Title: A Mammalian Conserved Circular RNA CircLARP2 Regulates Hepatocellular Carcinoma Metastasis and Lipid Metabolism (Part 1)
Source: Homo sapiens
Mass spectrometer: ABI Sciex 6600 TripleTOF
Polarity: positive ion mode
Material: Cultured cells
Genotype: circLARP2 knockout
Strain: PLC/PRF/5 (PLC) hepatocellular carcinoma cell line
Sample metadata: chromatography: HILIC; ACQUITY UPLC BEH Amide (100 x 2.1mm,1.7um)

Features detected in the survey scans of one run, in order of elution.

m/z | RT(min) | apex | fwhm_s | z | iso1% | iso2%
752.829 | 3.95 | 5.1e3 | 3 | - | - | -
754.826 | 3.95 | 4.3e3 | 3 | - | - | -
240.882 | 3.95 | 4.3e3 | 6 | - | - | -
624.840 | 3.95 | 4.3e3 | 3 | - | - | -
680.894 | 3.95 | 3.4e3 | 3 | - | - | -
626.840 | 3.95 | 3.2e3 | 2 | - | - | -
700.773 | 3.95 | 3.0e3 | 3 | - | - | -
498.852 | 3.95 | 3.0e3 | 4 | - | - | -
698.771 | 3.95 | 2.7e3 | 6 | - | - | -
316.812 | 3.95 | 2.6e3 | 4 | - | - | -
278.963 | 3.95 | 2.2e3 | 3 | - | - | -
520.899 | 3.96 | 5.1e3 | 4 | - | - | -
648.887 | 3.96 | 3.9e3 | 3 | - | - | -
378.900 | 3.96 | 3.4e3 | 2 | - | - | -
776.874 | 3.96 | 2.6e3 | 3 | - | - | -
522.896 | 3.96 | 2.4e3 | 3 | - | - | -
242.879 | 3.96 | 2.3e3 | 6 | - | - | -
722.817 | 3.96 | 2.2e3 | 3 | - | - | -
348.888 | 3.97 | 7.1e3 | 4 | - | - | -
618.874 | 3.97 | 6.0e3 | 4 | - | - | -
204.906 | 3.97 | 5.1e3 | 5 | - | - | -
718.854 | 3.97 | 3.9e3 | 5 | - | - | -
104.107 | 3.97 | 3.9e3 | 9 | - | - | -
692.809 | 3.97 | 2.9e3 | 3 | - | - | -
620.874 | 3.97 | 2.6e3 | 4 | - | - | -
466.844 | 3.97 | 2.1e3 | 4 | - | - | -
588.865 | 3.98 | 1.4e4 | 4 | 1 | 14 | 58
220.900 | 3.98 | 1.2e4 | 4 | - | - | -
338.858 | 3.98 | 9.4e3 | 6 | - | - | -
256.103 | 3.98 | 8.2e3 | 5 | - | - | -
490.888 | 3.98 | 7.4e3 | 5 | 1 | 13 | 33
716.850 | 3.98 | 7.1e3 | 3 | - | - | -
340.857 | 3.98 | 5.8e3 | 4 | - | - | -
294.058 | 3.98 | 4.7e3 | 5 | - | - | -
544.839 | 3.98 | 4.1e3 | 4 | - | - | -
346.927 | 3.98 | 3.7e3 | 8 | - | - | -
672.823 | 3.98 | 3.0e3 | 3 | - | - | -
222.899 | 3.98 | 2.9e3 | 4 | - | - | -
564.820 | 3.98 | 2.8e3 | 7 | - | - | -
302.881 | 3.98 | 2.5e3 | 4 | - | - | -
686.840 | 4.00 | 1.9e4 | 5 | - | - | -
688.840 | 4.00 | 1.0e4 | 6 | 1 | 19 | 22
318.877 | 4.00 | 9.8e3 | 4 | - | - | -
514.830 | 4.00 | 6.7e3 | 6 | - | - | -
114.892 | 4.00 | 6.3e3 | 15 | - | - | -
642.813 | 4.00 | 5.3e3 | 4 | - | - | -
662.796 | 4.00 | 5.0e3 | 6 | 1 | 16 | 89
332.014 | 4.00 | 3.8e3 | 4 | - | - | -
366.899 | 4.00 | 3.6e3 | 8 | - | - | -
320.876 | 4.00 | 3.2e3 | 4 | - | - | -
644.814 | 4.00 | 3.1e3 | 4 | - | - | -
516.826 | 4.00 | 3.0e3 | 8 | - | - | -
610.740 | 4.00 | 2.3e3 | 4 | - | - | -
608.742 | 4.00 | 2.2e3 | 4 | - | - | -
284.803 | 4.00 | 2.2e3 | 4 | - | - | -
460.879 | 4.01 | 2.0e4 | 8 | 1 | 11 | 38
112.895 | 4.01 | 1.4e4 | 11 | - | - | -
632.788 | 4.01 | 1.2e4 | 4 | 1 | 18 | 96
534.809 | 4.01 | 7.0e3 | 4 | 1 | 15 | 64
612.805 | 4.01 | 6.2e3 | 10 | 1 | 27 | 59
212.869 | 4.01 | 6.1e3 | 12 | - | - | -
562.852 | 4.01 | 5.8e3 | 9 | - | - | -
636.780 | 4.01 | 4.2e3 | 5 | - | - | -
784.822 | 4.01 | 3.8e3 | 7 | - | - | -
580.731 | 4.01 | 3.7e3 | 7 | - | - | -
436.834 | 4.01 | 3.1e3 | 5 | - | - | -
732.757 | 4.01 | 2.8e3 | 5 | - | - | -
542.878 | 4.01 | 2.6e3 | 7 | - | - | -
640.853 | 4.01 | 2.6e3 | 8 | - | - | -
786.812 | 4.01 | 2.1e3 | 5 | - | - | -
268.922 | 4.01 | 2.1e3 | 8 | - | - | -
218.942 | 4.02 | 7.2e3 | 12 | - | - | -
278.944 | 4.02 | 2.7e3 | 6 | - | - | -
784.815 | 4.02 | 2.5e3 | 7 | - | - | -
828.745 | 4.02 | 2.2e3 | 5 | 1 | 45 | -
754.806 | 4.03 | 1.1e4 | 7 | 1 | 26 | 76
660.826 | 4.03 | 9.6e3 | 7 | 1 | 19 | -
677.240 | 4.03 | 9.3e3 | 3 | 1 | 29 | 20
639.284 | 4.03 | 8.1e3 | 3 | 1 | 30 | -
512.870 | 4.03 | 6.6e3 | 15 | - | - | -
414.894 | 4.03 | 5.1e3 | 16 | - | - | -
583.320 | 4.03 | 4.1e3 | 3 | 1 | 29 | -
341.304 | 4.03 | 3.4e3 | 3 | - | - | -
180.965 | 4.03 | 2.9e3 | 7 | - | - | -
882.797 | 4.03 | 2.8e3 | 6 | - | - | -
395.967 | 4.03 | 2.5e3 | 5 | - | - | -
830.730 | 4.03 | 2.1e3 | 5 | 1 | 34 | -
794.739 | 4.03 | 2.1e3 | 7 | - | - | -
210.871 | 4.04 | 1.1e4 | 14 | - | - | -
316.918 | 4.04 | 9.5e3 | 17 | - | - | -
297.989 | 4.04 | 7.9e3 | 4 | - | - | -
852.782 | 4.04 | 7.7e3 | 9 | 1 | 33 | 67
406.825 | 4.04 | 6.2e3 | 14 | - | - | -
637.268 | 4.04 | 4.9e3 | 3 | 1 | 37 | -
312.842 | 4.04 | 4.1e3 | 17 | - | - | -
444.899 | 4.04 | 3.6e3 | 6 | - | - | -
612.842 | 4.04 | 3.6e3 | 14 | - | - | -
578.730 | 4.04 | 3.3e3 | 9 | - | - | -
314.004 | 4.04 | 3.2e3 | 9 | - | - | -
292.877 | 4.04 | 2.5e3 | 7 | - | - | -
696.767 | 4.04 | 2.3e3 | 7 | - | - | -
514.866 | 4.04 | 2.2e3 | 6 | - | - | -
1148.714 | 4.04 | 2.1e3 | 5 | - | - | -
582.723 | 4.04 | 2.1e3 | 5 | - | - | -
642.845 | 4.04 | 2.1e3 | 5 | - | - | -
238.092 | 4.04 | 2.0e3 | 9 | - | - | -
308.968 | 4.05 | 1.2e4 | 5 | - | - | -
406.942 | 4.05 | 1.1e4 | 5 | 1 | 16 | -
675.225 | 4.05 | 5.7e3 | 3 | 1 | 30 | -
408.818 | 4.05 | 4.9e3 | 15 | - | - | -
561.859 | 4.05 | 3.8e3 | 10 | - | - | -
1048.731 | 4.05 | 2.9e3 | 11 | 1 | 41 | 84
798.850 | 4.05 | 2.4e3 | 5 | 1 | 30 | 87
900.698 | 4.05 | 2.4e3 | 14 | - | - | -
504.799 | 4.06 | 2.0e4 | 13 | 1 | 17 | 91
606.772 | 4.06 | 1.2e4 | 13 | - | - | -
798.730 | 4.06 | 7.8e3 | 11 | 1 | 17 | 72
702.748 | 4.06 | 6.0e3 | 14 | - | - | -
896.709 | 4.06 | 5.3e3 | 12 | 1 | 27 | 100
508.795 | 4.06 | 5.1e3 | 15 | - | - | -
504.918 | 4.06 | 4.2e3 | 4 | - | - | -
444.903 | 4.06 | 3.5e3 | 7 | - | - | -
802.723 | 4.06 | 3.4e3 | 11 | - | - | -
310.968 | 4.06 | 3.1e3 | 4 | - | - | -
758.801 | 4.06 | 2.9e3 | 9 | - | - | -
926.737 | 4.06 | 2.8e3 | 11 | - | - | -
1192.627 | 4.06 | 2.5e3 | 10 | - | - | -
704.749 | 4.06 | 2.4e3 | 14 | - | - | -
678.816 | 4.06 | 2.4e3 | 3 | - | - | -
667.762 | 4.06 | 2.2e3 | 3 | - | - | -
1122.692 | 4.06 | 2.2e3 | 9 | - | - | -
337.894 | 4.06 | 2.1e3 | 5 | - | - | -
1146.709 | 4.06 | 2.1e3 | 9 | - | - | -
610.847 | 4.08 | 6.3e3 | 14 | - | - | -
996.678 | 4.08 | 6.2e3 | 11 | - | - | -
950.755 | 4.08 | 4.6e3 | 10 | 1 | 40 | -
994.678 | 4.08 | 4.0e3 | 13 | - | - | -
318.916 | 4.08 | 3.3e3 | 7 | - | - | -
998.676 | 4.09 | 3.1e3 | 11 | - | - | -
1094.656 | 4.10 | 3.9e3 | 10 | 1 | 19 | -
486.833 | 4.10 | 3.5e3 | 13 | - | - | -
863.711 | 4.10 | 2.4e3 | 13 | - | - | -
488.827 | 4.10 | 2.3e3 | 9 | - | - | -
564.810 | 4.10 | 2.3e3 | 11 | - | - | -
572.770 | 4.10 | 2.1e3 | 5 | - | - | -
290.882 | 4.11 | 8.5e3 | 15 | - | - | -
372.825 | 4.11 | 8.5e3 | 12 | - | - | -
670.752 | 4.11 | 2.9e3 | 9 | - | - | -
662.783 | 4.11 | 2.9e3 | 10 | - | - | -
768.731 | 4.11 | 2.7e3 | 7 | - | - | -
666.753 | 4.12 | 1.1e4 | 11 | 1 | 18 | 59
764.725 | 4.12 | 1.0e4 | 5 | 1 | 20 | 64
568.779 | 4.12 | 9.8e3 | 11 | 1 | 10 | 57
470.802 | 4.12 | 7.4e3 | 11 | 1 | 14 | 46
178.872 | 4.12 | 7.2e3 | 18 | - | - | -
192.906 | 4.12 | 6.9e3 | 16 | - | - | -
960.684 | 4.12 | 6.3e3 | 11 | 1 | 23 | 77
374.825 | 4.12 | 3.6e3 | 14 | - | - | -
338.890 | 4.12 | 3.0e3 | 6 | - | - | -
586.808 | 4.12 | 2.8e3 | 13 | - | - | -
862.704 | 4.13 | 6.5e3 | 9 | - | - | -
700.749 | 4.13 | 6.1e3 | 13 | - | - | -
1058.663 | 4.13 | 4.0e3 | 10 | 1 | 34 | 99
139.941 | 4.13 | 3.9e3 | 12 | - | - | -
584.812 | 4.13 | 3.4e3 | 8 | - | - | -
1156.641 | 4.13 | 3.4e3 | 10 | 1 | 43 | -
467.958 | 4.13 | 3.4e3 | 6 | - | - | -
245.995 | 4.13 | 3.4e3 | 5 | - | - | -
761.888 | 4.13 | 2.7e3 | 5 | - | - | -
1029.807 | 4.13 | 2.4e3 | 5 | - | - | -
1190.631 | 4.13 | 2.4e3 | 9 | - | - | -
931.824 | 4.13 | 2.3e3 | 5 | - | - | -
1020.723 | 4.14 | 1.9e4 | 10 | - | - | -
836.933 | 4.14 | 6.8e3 | 4 | 1 | 33 | -
927.830 | 4.14 | 6.4e3 | 7 | 1 | 42 | 63
582.016 | 4.14 | 5.5e3 | 5 | 1 | 25 | 32
368.086 | 4.14 | 5.0e3 | 6 | - | - | -
864.708 | 4.14 | 4.7e3 | 12 | 1 | 22 | 42
1023.720 | 4.14 | 3.9e3 | 5 | - | - | -
709.828 | 4.14 | 3.8e3 | 5 | 1 | 68 | 54
1025.808 | 4.14 | 3.6e3 | 7 | - | - | -
1027.802 | 4.14 | 3.3e3 | 6 | - | - | -
662.011 | 4.14 | 2.9e3 | 4 | - | - | -
337.891 | 4.14 | 2.8e3 | 9 | - | - | -
413.904 | 4.14 | 2.8e3 | 3 | - | - | -
663.917 | 4.14 | 2.8e3 | 5 | - | - | -
833.848 | 4.14 | 2.7e3 | 5 | - | - | -
466.057 | 4.14 | 2.5e3 | 5 | - | - | -
1125.791 | 4.14 | 2.4e3 | 5 | - | - | -
1192.641 | 4.14 | 2.1e3 | 5 | - | - | -
772.891 | 4.15 | 1.1e4 | 7 | 1 | 29 | 26
734.875 | 4.15 | 1.0e4 | 5 | - | - | -
234.192 | 4.15 | 9.1e3 | 13 | - | - | -
243.053 | 4.15 | 8.6e3 | 5 | - | - | -
121.084 | 4.15 | 7.9e3 | 5 | - | - | -
331.863 | 4.15 | 6.0e3 | 7 | - | - | -
545.003 | 4.15 | 4.7e3 | 3 | - | - | -
738.956 | 4.15 | 4.1e3 | 5 | 1 | 35 | -
167.087 | 4.15 | 3.1e3 | 19 | - | - | -
854.789 | 4.15 | 2.8e3 | 5 | - | - | -
777.967 | 4.15 | 2.6e3 | 5 | - | - | -
708.826 | 4.15 | 2.5e3 | 13 | - | - | -
875.941 | 4.15 | 2.4e3 | 5 | - | - | -
611.851 | 4.15 | 2.4e3 | 12 | - | - | -
640.982 | 4.15 | 2.3e3 | 5 | - | - | -
395.939 | 4.15 | 2.2e3 | 5 | - | - | -
763.889 | 4.15 | 2.2e3 | 5 | - | - | -
1160.634 | 4.15 | 2.2e3 | 9 | - | - | -
241.250 | 4.15 | 2.1e3 | 9 | - | - | -
378.983 | 4.16 | 1.8e4 | 6 | 1 | 16 | 22
672.910 | 4.16 | 1.7e4 | 5 | 1 | 30 | 48
205.095 | 4.16 | 1.0e4 | 16 | - | - | -
735.875 | 4.16 | 9.3e3 | 7 | 1 | 34 | 27
829.851 | 4.16 | 9.1e3 | 6 | 1 | 30 | 63
136.521 | 4.16 | 4.5e3 | 7 | - | - | -
576.940 | 4.16 | 3.5e3 | 7 | - | - | -
146.059 | 4.16 | 3.4e3 | 17 | - | - | -
707.830 | 4.16 | 3.3e3 | 7 | - | - | -
1158.636 | 4.16 | 3.3e3 | 9 | - | - | -
318.961 | 4.16 | 3.2e3 | 5 | - | - | -
236.186 | 4.16 | 3.0e3 | 13 | - | - | -
292.877 | 4.16 | 2.8e3 | 7 | - | - | -
118.064 | 4.16 | 2.6e3 | 11 | - | - | -
159.089 | 4.16 | 2.1e3 | 5 | - | - | -
94.928 | 4.16 | 2.1e3 | 15 | - | - | -
676.904 | 4.16 | 2.0e3 | 7 | - | - | -
728.792 | 4.18 | 1.3e4 | 11 | 1 | 24 | 22
826.770 | 4.18 | 1.2e4 | 11 | 1 | 30 | 22
1116.702 | 4.18 | 1.1e4 | 10 | 1 | 47 | 91
924.747 | 4.18 | 8.5e3 | 11 | 1 | 31 | -
574.934 | 4.18 | 8.0e3 | 6 | 1 | 23 | -
331.859 | 4.18 | 8.0e3 | 5 | - | - | -
1022.721 | 4.18 | 7.2e3 | 10 | - | - | -
298.005 | 4.18 | 6.7e3 | 6 | 1 | 16 | 17
358.027 | 4.18 | 4.7e3 | 7 | - | - | -
896.695 | 4.18 | 4.6e3 | 7 | 1 | 28 | -
1120.700 | 4.18 | 4.6e3 | 11 | 1 | 35 | -
868.863 | 4.18 | 3.6e3 | 5 | - | - | -
612.798 | 4.18 | 3.6e3 | 4 | 1 | 58 | -
624.870 | 4.18 | 3.0e3 | 11 | - | - | -
970.733 | 4.18 | 2.6e3 | 5 | - | - | -
1068.717 | 4.18 | 2.5e3 | 5 | 1 | 98 | 63
966.840 | 4.18 | 2.3e3 | 4 | - | - | -
968.842 | 4.18 | 2.1e3 | 5 | - | - | -
298.009 | 4.19 | 8.4e3 | 6 | 1 | 13 | 14
140.935 | 4.19 | 5.5e3 | 15 | - | - | -
196.959 | 4.19 | 4.4e3 | 3 | - | - | -
1021.727 | 4.19 | 4.2e3 | 10 | - | - | -
527.199 | 4.19 | 3.4e3 | 13 | - | - | -
236.186 | 4.19 | 3.0e3 | 13 | - | - | -
514.866 | 4.19 | 2.3e3 | 8 | - | - | -
870.860 | 4.19 | 2.2e3 | 5 | - | - | -
177.967 | 4.19 | 2.1e3 | 7 | - | - | -
204.087 | 4.20 | 1.0e4 | 6 | - | - | -
1089.797 | 4.21 | 4.4e3 | 4 | - | - | -
799.862 | 4.21 | 3.8e3 | 4 | - | - | -
416.892 | 4.21 | 2.2e3 | 16 | - | - | -
993.823 | 4.22 | 5.7e3 | 4 | - | - | -
995.822 | 4.22 | 2.3e3 | 3 | - | - | -
992.826 | 4.22 | 2.2e3 | 3 | - | - | -
1189.782 | 4.22 | 2.2e3 | 3 | - | - | -
176.875 | 4.23 | 1.6e4 | 6 | - | - | -
603.916 | 4.23 | 1.4e4 | 5 | 1 | 19 | 16
893.848 | 4.23 | 1.3e4 | 4 | 1 | 28 | 72
407.961 | 4.23 | 1.2e4 | 4 | 1 | 14 | -
112.894 | 4.23 | 1.2e4 | 11 | - | - | -
704.977 | 4.23 | 8.4e3 | 5 | 1 | 26 | 57
577.864 | 4.23 | 4.8e3 | 5 | - | - | -
606.996 | 4.23 | 4.6e3 | 5 | - | - | -
505.937 | 4.23 | 4.4e3 | 3 | - | - | -
677.844 | 4.23 | 4.0e3 | 3 | - | - | -
218.940 | 4.23 | 3.5e3 | 6 | - | - | -
841.957 | 4.23 | 3.4e3 | 5 | 1 | 68 | 71
743.985 | 4.23 | 3.3e3 | 5 | 1 | 36 | 42
771.823 | 4.23 | 3.1e3 | 4 | - | - | -
477.896 | 4.23 | 3.0e3 | 3 | - | - | -
1062.894 | 4.23 | 2.6e3 | 3 | - | - | -
871.794 | 4.23 | 2.6e3 | 3 | - | - | -
739.827 | 4.23 | 2.5e3 | 4 | - | - | -
802.951 | 4.24 | 1.2e4 | 5 | - | - | -
673.847 | 4.24 | 1.0e4 | 4 | 1 | 22 | 97
772.964 | 4.24 | 1.0e4 | 4 | 1 | 29 | -
379.920 | 4.24 | 9.4e3 | 4 | - | - | -
548.030 | 4.24 | 7.3e3 | 5 | - | - | -
804.949 | 4.24 | 6.8e3 | 5 | - | - | -
727.908 | 4.24 | 6.4e3 | 5 | 1 | 38 | -
964.917 | 4.24 | 5.9e3 | 3 | 1 | 48 | -
381.916 | 4.24 | 5.1e3 | 5 | - | - | -
629.923 | 4.24 | 4.7e3 | 5 | - | - | -
212.010 | 4.24 | 4.1e3 | 5 | - | - | -
207.373 | 4.24 | 4.0e3 | 5 | - | - | -
798.979 | 4.24 | 3.7e3 | 3 | - | - | -
776.049 | 4.24 | 3.4e3 | 4 | - | - | -
681.921 | 4.24 | 3.2e3 | 5 | - | - | -
737.825 | 4.24 | 2.8e3 | 3 | - | - | -
631.924 | 4.24 | 2.6e3 | 4 | - | - | -
806.946 | 4.24 | 2.4e3 | 4 | - | - | -
773.825 | 4.24 | 2.3e3 | 4 | - | - | -
841.039 | 4.25 | 8.7e3 | 3 | - | - | -
433.974 | 4.25 | 8.3e3 | 4 | 1 | 16 | 31
866.946 | 4.25 | 6.9e3 | 4 | - | - | -
874.025 | 4.25 | 6.3e3 | 3 | - | - | -
365.972 | 4.25 | 5.7e3 | 3 | - | - | -
674.989 | 4.25 | 5.7e3 | 4 | - | - | -
336.000 | 4.25 | 5.4e3 | 5 | - | - | -
479.037 | 4.25 | 5.4e3 | 4 | - | - | -
746.920 | 4.25 | 5.3e3 | 3 | - | - | -
450.055 | 4.25 | 4.6e3 | 8 | - | - | -
646.944 | 4.25 | 3.6e3 | 3 | - | - | -
360.008 | 4.25 | 3.6e3 | 7 | - | - | -
938.020 | 4.25 | 3.6e3 | 3 | - | - | -
583.943 | 4.25 | 2.9e3 | 4 | - | - | -
746.056 | 4.25 | 2.9e3 | 3 | - | - | -
817.991 | 4.25 | 2.8e3 | 3 | - | - | -
1035.992 | 4.25 | 2.7e3 | 3 | - | - | -
531.951 | 4.25 | 2.6e3 | 3 | - | - | -
648.943 | 4.25 | 2.4e3 | 3 | - | - | -
443.899 | 4.25 | 2.2e3 | 5 | - | - | -
550.037 | 4.25 | 2.2e3 | 5 | - | - | -
485.967 | 4.25 | 2.1e3 | 3 | - | - | -
644.087 | 4.26 | 2.0e4 | 3 | 1 | 25 | 33
911.111 | 4.26 | 1.8e4 | 3 | - | - | -
411.045 | 4.26 | 1.7e4 | 7 | 1 | 19 | 22
267.997 | 4.26 | 1.5e4 | 6 | - | - | -
813.137 | 4.26 | 1.5e4 | 3 | 1 | 30 | 51
913.111 | 4.26 | 1.0e4 | 3 | - | - | -
459.065 | 4.26 | 6.8e3 | 3 | - | - | -
450.060 | 4.26 | 6.6e3 | 6 | - | - | -
211.012 | 4.26 | 6.2e3 | 5 | - | - | -
387.990 | 4.26 | 6.0e3 | 5 | - | - | -
361.955 | 4.26 | 5.5e3 | 4 | - | - | -
945.098 | 4.26 | 5.5e3 | 3 | - | - | -
281.945 | 4.26 | 4.8e3 | 5 | - | - | -
678.070 | 4.26 | 4.0e3 | 4 | - | - | -
189.074 | 4.26 | 3.9e3 | 6 | - | - | -
263.978 | 4.26 | 3.5e3 | 5 | - | - | -
381.062 | 4.26 | 2.5e3 | 4 | - | - | -
718.019 | 4.26 | 2.3e3 | 3 | - | - | -
772.072 | 4.26 | 2.1e3 | 3 | - | - | -
715.158 | 4.28 | 1.5e4 | 3 | - | - | -
450.993 | 4.28 | 1.3e4 | 4 | 1 | 15 | 55
982.184 | 4.28 | 1.3e4 | 3 | 1 | 41 | 64
884.207 | 4.28 | 9.2e3 | 3 | - | - | -
433.027 | 4.28 | 8.1e3 | 4 | - | - | -
437.046 | 4.28 | 7.7e3 | 4 | - | - | -
1053.260 | 4.28 | 7.3e3 | 2 | - | - | -
550.110 | 4.28 | 5.4e3 | 3 | - | - | -
749.145 | 4.28 | 4.7e3 | 4 | - | - | -
435.026 | 4.28 | 3.9e3 | 4 | - | - | -
918.193 | 4.28 | 3.4e3 | 3 | - | - | -
606.094 | 4.28 | 3.2e3 | 4 | - | - | -
507.045 | 4.28 | 2.9e3 | 4 | - | - | -
1018.168 | 4.28 | 2.8e3 | 3 | - | - | -
620.044 | 4.28 | 2.5e3 | 3 | - | - | -
849.120 | 4.28 | 2.1e3 | 3 | - | - | -
530.135 | 4.29 | 1.4e4 | 4 | 1 | 20 | 23
619.107 | 4.29 | 8.7e3 | 4 | 1 | 29 | 33
361.087 | 4.29 | 7.6e3 | 5 | 1 | 11 | 14
196.073 | 4.29 | 5.1e3 | 4 | - | - | -
1087.242 | 4.29 | 3.4e3 | 3 | - | - | -
192.086 | 4.29 | 2.9e3 | 5 | - | - | -
373.063 | 4.29 | 2.8e3 | 5 | - | - | -
484.978 | 4.29 | 2.2e3 | 4 | - | - | -
192.038 | 4.30 | 6.9e3 | 16 | - | - | -
152.056 | 4.30 | 5.2e3 | 7 | - | - | -
614.078 | 4.30 | 3.9e3 | 5 | 1 | 31 | 34
653.088 | 4.30 | 2.7e3 | 4 | - | - | -
539.030 | 4.30 | 2.3e3 | 5 | - | - | -
429.099 | 4.30 | 2.3e3 | 7 | - | - | -
284.098 | 4.30 | 2.3e3 | 10 | - | - | -
335.108 | 4.31 | 2.9e3 | 4 | - | - | -
238.092 | 4.31 | 2.5e3 | 14 | - | - | -
322.052 | 4.32 | 1.7e4 | 6 | 1 | 14 | 9
103.053 | 4.32 | 6.8e3 | 13 | - | - | -
291.082 | 4.32 | 4.9e3 | 4 | - | - | -
445.028 | 4.32 | 2.7e3 | 4 | 1 | 22 | -
226.022 | 4.32 | 2.6e3 | 7 | - | - | -
347.082 | 4.32 | 2.3e3 | 3 | - | - | -
219.026 | 4.34 | 1.4e4 | 8 | 1 | 8 | 8
379.136 | 4.34 | 3.0e3 | 4 | - | - | -
423.158 | 4.34 | 3.0e3 | 4 | 1 | 20 | -
130.085 | 4.35 | 4.3e3 | 4 | - | - | -
172.108 | 4.35 | 3.8e3 | 5 | - | - | -
235.074 | 4.37 | 4.0e3 | 6 | - | - | -
177.134 | 4.37 | 3.2e3 | 6 | - | - | -
112.051 | 4.38 | 1.2e4 | 7 | - | - | -
221.184 | 4.38 | 9.9e3 | 8 | - | - | -
299.134 | 4.38 | 4.1e3 | 5 | - | - | -
389.247 | 4.38 | 3.7e3 | 5 | 1 | 25 | -
425.134 | 4.39 | 5.9e3 | 4 | - | - | -
506.328 | 4.39 | 3.5e3 | 6 | 1 | 32 | -
144.101 | 4.41 | 6.2e3 | 7 | 1 | 6 | -
117.726 | 4.41 | 5.3e3 | 7 | - | - | -
355.067 | 4.41 | 3.7e3 | 5 | - | - | -
272.277 | 4.41 | 3.5e3 | 5 | - | - | -
155.563 | 4.41 | 3.1e3 | 7 | - | - | -
339.099 | 4.41 | 2.7e3 | 11 | - | - | -
155.975 | 4.42 | 2.9e3 | 2 | - | - | -
182.058 | 4.42 | 2.7e3 | 4 | 1 | 13 | -
319.112 | 4.42 | 2.5e3 | 5 | - | - | -
